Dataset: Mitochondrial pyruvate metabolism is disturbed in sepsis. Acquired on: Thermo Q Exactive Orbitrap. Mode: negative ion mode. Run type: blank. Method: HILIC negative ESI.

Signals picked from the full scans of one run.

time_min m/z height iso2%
1.39 302.962 1.1e6 -
1.40 184.136 1.4e7 -
1.40 183.130 1.8e6 -
1.40 140.121 1.5e6 -
1.44 140.108 4.6e6 -
1.44 161.894 1.8e6 -
1.46 300.126 3.1e6 -
1.47 303.960 2.0e6 -
1.49 317.975 4.8e6 -
1.49 316.977 2.9e6 -
1.56 322.185 2.2e6 -
1.57 280.175 1.3e6 -
1.58 186.100 5.5e6 -
1.61 232.105 7.8e6 -
1.61 177.965 4.0e6 -
1.61 284.076 3.0e6 -
1.61 302.040 2.3e6 -
1.61 288.131 1.6e6 -
1.61 290.146 1.5e6 -
1.61 363.058 1.4e6 -
1.61 262.115 1.3e6 -
1.61 302.146 1.3e6 -
1.61 92.043 1.2e6 -
1.61 245.114 1.2e6 -
1.61 106.919 1.2e6 -
1.62 246.120 1.6e7 3
1.62 222.076 8.5e6 -
1.62 124.066 4.9e6 -
1.62 274.115 3.9e6 -
1.62 185.094 3.7e6 -
1.62 249.095 3.1e6 -
1.62 303.037 2.8e6 -
1.62 224.073 2.5e6 -
1.62 117.050 2.3e6 -
1.62 167.083 1.8e6 -
1.62 373.206 1.7e6 -
1.62 362.060 1.6e6 -
1.62 276.014 1.5e6 -
1.62 168.089 1.3e6 -
1.62 241.005 1.3e6 -
1.62 176.967 1.2e6 -
1.62 308.170 1.2e6 -
1.63 262.165 1.5e6 -
1.66 233.103 1.1e6 -
1.71 219.978 1.6e6 -
1.71 263.968 1.4e6 -
1.71 276.985 1.3e6 -
1.72 162.893 4.5e6 -
1.72 274.115 3.6e6 -
1.72 160.893 3.3e6 -
1.72 159.894 3.2e6 -
1.72 156.895 3.1e6 -
1.72 262.970 2.4e6 -
1.72 164.895 1.9e6 -
1.72 218.980 1.7e6 -
1.72 291.001 1.2e6 -
1.73 302.232 6.8e6 -
1.73 288.217 1.9e6 -
1.73 290.146 1.8e6 -
1.73 302.146 1.6e6 -
1.73 288.131 1.6e6 -
1.74 158.119 1.0e7 -
1.74 214.181 9.4e6 -
1.74 218.139 5.8e6 -
1.74 143.071 5.7e6 -
1.74 244.155 1.9e6 -
1.74 200.165 1.7e6 -
1.74 154.015 1.4e6 -
1.74 152.072 1.3e6 -
1.75 155.071 1.8e7 -
1.75 145.087 1.1e7 -
1.75 269.087 1.0e7 -
1.75 111.082 8.2e6 -
1.75 170.082 5.4e6 -
1.75 186.077 3.8e6 -
1.75 234.134 3.5e6 -
1.75 209.067 2.6e6 -
1.75 96.960 2.4e6 -
1.75 143.108 2.3e6 -
1.75 280.158 1.6e6 -
1.75 274.165 1.6e6 -
1.76 173.082 1.0e7 -
1.76 129.056 9.7e6 -
1.76 170.119 2.1e6 -
1.76 184.098 1.4e6 -
1.77 172.098 8.1e6 -
1.77 174.113 4.5e6 -
1.77 288.181 4.3e6 -
1.77 218.103 3.4e6 -
1.77 168.067 2.5e6 -
1.77 341.243 2.4e6 -
1.77 224.129 2.4e6 -
1.77 286.165 2.3e6 -
1.77 234.098 1.9e6 -
1.77 286.238 1.7e6 -
1.77 86.061 1.2e6 -
1.77 187.097 6.2e6 -
1.77 208.134 2.7e6 -
1.77 198.113 2.0e6 -
1.78 256.118 3.6e6 -
1.78 127.076 2.4e6 -
1.78 185.045 2.0e6 -
1.79 242.139 3.8e6 -
1.79 258.134 2.9e6 -
1.79 171.030 1.8e6 -
1.79 200.093 1.7e6 -
1.79 214.145 1.3e6 -
1.79 214.108 1.2e6 -
1.79 210.113 1.2e6 -
1.79 188.129 1.2e6 -
1.80 112.040 1.5e6 -
1.80 182.118 1.3e6 -
1.81 128.035 4.9e6 -
1.81 157.087 3.4e6 -
1.81 88.012 2.7e6 -
1.81 238.108 2.6e6 -
1.81 161.082 2.0e6 -
1.81 142.051 2.0e6 -
1.81 242.176 1.7e6 -
1.81 180.103 1.5e6 -
1.82 146.046 6.1e6 -
1.82 200.129 2.5e6 -
1.82 196.098 1.7e6 -
1.82 198.077 1.5e6 -
1.82 212.129 1.4e6 -
1.82 132.030 1.2e6 -
1.82 180.067 1.1e6 -
1.83 345.274 2.6e6 -
1.83 182.082 2.5e6 -
1.83 183.130 1.3e6 -
1.84 195.051 1.2e6 -
1.85 274.129 2.7e6 -
1.85 321.230 1.7e6 -
1.85 250.108 1.4e6 -
1.85 304.212 1.3e6 -
1.85 228.124 1.2e6 -
1.86 184.136 1.1e7 -
1.86 318.227 6.3e6 -
1.86 228.160 2.7e6 -
1.86 186.113 2.7e6 -
1.86 240.124 2.1e6 -
1.86 230.176 2.1e6 -
1.86 302.160 1.9e6 -
1.86 226.108 1.7e6 -
1.86 140.121 1.2e6 -
1.86 316.139 1.2e6 -
1.86 212.093 1.2e6 -
1.87 145.051 2.0e7 -
1.87 122.025 1.6e7 -
1.87 127.040 1.4e7 -
1.87 175.097 1.2e7 -
1.87 113.024 9.2e6 -
1.87 153.056 7.7e6 -
1.87 183.066 7.6e6 -
1.87 159.066 6.9e6 -
1.87 158.082 6.5e6 -
1.87 141.056 6.0e6 -
1.87 167.035 4.6e6 -
1.87 99.009 4.5e6 -
1.87 124.040 4.1e6 -
1.87 179.056 4.0e6 -
1.87 131.071 3.8e6 -
1.87 199.061 3.8e6 -
1.87 110.025 3.3e6 -
1.87 125.061 3.2e6 -
1.87 189.077 3.0e6 -
1.87 193.050 3.0e6 -
1.87 155.035 2.9e6 -
1.87 150.056 2.6e6 -
1.87 156.067 2.4e6 -
1.87 262.115 2.0e6 -
1.87 254.103 1.8e6 -
1.87 173.045 1.8e6 -
1.87 172.062 1.4e6 -
1.87 191.092 1.3e6 -
1.87 138.056 1.2e6 -
1.88 147.030 1.8e7 -
1.88 143.035 1.7e7 -
1.88 117.056 1.7e7 -
1.88 112.986 9.8e6 -
1.88 111.009 8.0e6 -
1.88 169.051 7.6e6 -
1.88 144.067 7.2e6 -
1.88 157.051 6.5e6 -
1.88 187.061 6.0e6 -
1.88 105.019 4.9e6 -
1.88 141.019 3.9e6 -
1.88 184.061 3.4e6 -
1.88 209.045 3.0e6 -
1.88 202.108 2.8e6 -
1.88 179.035 2.2e6 -
1.88 111.045 2.1e6 -
1.88 136.040 2.0e6 -
1.88 159.030 1.9e6 -
1.89 202.072 1.8e7 -
1.89 204.087 1.3e7 -
1.89 129.019 1.1e7 -
1.89 159.103 8.7e6 -
1.89 226.144 6.8e6 -
1.89 188.093 4.3e6 -
